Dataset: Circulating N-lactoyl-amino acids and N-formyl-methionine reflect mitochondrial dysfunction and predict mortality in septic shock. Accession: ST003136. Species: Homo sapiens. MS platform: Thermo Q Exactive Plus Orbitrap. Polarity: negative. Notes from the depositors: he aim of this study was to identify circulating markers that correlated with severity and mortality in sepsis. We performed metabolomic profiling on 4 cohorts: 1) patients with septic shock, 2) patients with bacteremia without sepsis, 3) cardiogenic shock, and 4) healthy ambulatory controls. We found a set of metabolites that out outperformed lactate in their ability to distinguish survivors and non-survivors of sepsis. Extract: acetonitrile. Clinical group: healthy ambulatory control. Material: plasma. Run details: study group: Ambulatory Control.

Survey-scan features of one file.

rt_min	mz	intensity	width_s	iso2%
3.21	197.068	1.3e5	11	-
3.21	258.992	1.3e5	13	-
3.21	386.715	1.3e5	11	-
3.21	178.072	1.1e5	11	-
3.21	398.104	1.1e5	13	-
3.21	617.217	9.6e4	9	-
3.21	122.976	8.5e4	13	-
3.21	400.692	8.4e4	11	-
3.21	134.047	8.2e4	13	-
3.21	173.829	7.7e4	13	-
3.21	82.030	7.7e4	8	-
3.21	92.925	7.4e4	5	-
3.21	277.096	6.9e4	10	-
3.21	433.236	6.7e4	12	-
3.21	162.866	6.7e4	14	-
3.21	257.116	6.5e4	6	-
3.21	187.134	4.6e4	7	-
3.21	292.916	4.6e4	5	-
3.21	469.141	4.1e4	9	-
3.21	94.030	4.0e4	6	-
3.22	99.009	6.0e5	15	-
3.22	210.842	5.9e5	12	-
3.22	266.804	5.5e5	11	-
3.22	173.005	4.2e5	12	-
3.22	135.895	4.1e5	17	-
3.22	284.775	3.5e5	11	-
3.22	149.045	3.4e5	10	-
3.22	167.837	3.4e5	14	-
3.22	328.757	3.0e5	11	-
3.22	110.025	2.9e5	8	-
3.22	286.772	2.6e5	11	-
3.22	281.020	2.2e5	7	-
3.22	282.778	2.1e5	11	-
3.22	282.033	2.0e5	7	-
3.22	112.056	1.9e5	7	-
3.22	171.832	1.6e5	15	-
3.22	324.762	1.6e5	11	-
3.22	342.734	1.5e5	11	-
3.22	200.057	1.4e5	8	-
3.22	166.860	1.4e5	9	-
3.22	125.900	1.3e5	14	-
3.22	224.819	1.3e5	11	-
3.22	476.183	1.3e5	11	-
3.22	168.858	1.2e5	11	-
3.22	228.813	1.2e5	8	-
3.22	387.122	1.2e5	7	-
3.22	83.014	1.0e5	12	-
3.22	214.837	9.7e4	11	-
3.22	309.101	8.8e4	9	-
3.22	442.677	8.8e4	9	-
3.22	216.088	8.6e4	9	-
3.22	273.057	8.5e4	11	-
3.22	197.032	8.2e4	9	-
3.22	346.728	7.3e4	11	-
3.22	198.077	7.2e4	8	-
3.22	135.971	7.2e4	38	-
3.22	70.261	6.9e4	6	-
3.22	257.819	6.6e4	8	-
3.22	462.645	6.3e4	11	-
3.22	404.687	6.3e4	7	-
3.22	138.890	5.9e4	13	-
3.22	127.897	5.9e4	19	-
3.22	245.139	5.8e4	9	-
3.22	382.721	5.8e4	9	-
3.22	576.566	5.7e4	9	-
3.22	520.603	5.6e4	8	-
3.22	245.026	5.6e4	8	-
3.22	257.151	5.4e4	12	-
3.22	267.993	5.4e4	12	-
3.22	192.088	5.0e4	9	-
3.22	153.030	4.8e4	13	-
3.22	302.747	4.8e4	10	-
3.22	130.996	4.8e4	7	-
3.22	236.057	4.3e4	11	-
3.24	134.061	8.1e5	7	-
3.24	177.023	6.7e5	11	-
3.24	270.798	6.1e5	11	-
3.24	98.967	5.3e5	10	-
3.24	71.014	4.8e5	14	-
3.24	208.845	4.7e5	12	-
3.24	113.049	4.1e5	9	-
3.24	162.839	3.3e5	44	-
3.24	212.839	3.1e5	11	-
3.24	293.997	2.2e5	12	-
3.24	293.176	2.1e5	14	-
3.24	272.796	2.0e5	11	-
3.24	344.730	1.7e5	9	-
3.24	137.892	1.7e5	14	-
3.24	188.093	1.4e5	11	-
3.24	300.067	1.1e5	13	-
3.24	179.048	1.1e5	8	-
3.24	444.674	1.1e5	9	-
3.24	288.770	1.1e5	9	-
3.24	140.035	1.0e5	8	-
3.24	152.035	9.3e4	11	-
3.24	173.057	7.3e4	12	-
3.24	90.010	7.3e4	58	-
3.24	460.648	7.1e4	12	-
3.24	277.033	6.8e4	12	-
3.24	502.632	6.7e4	9	-
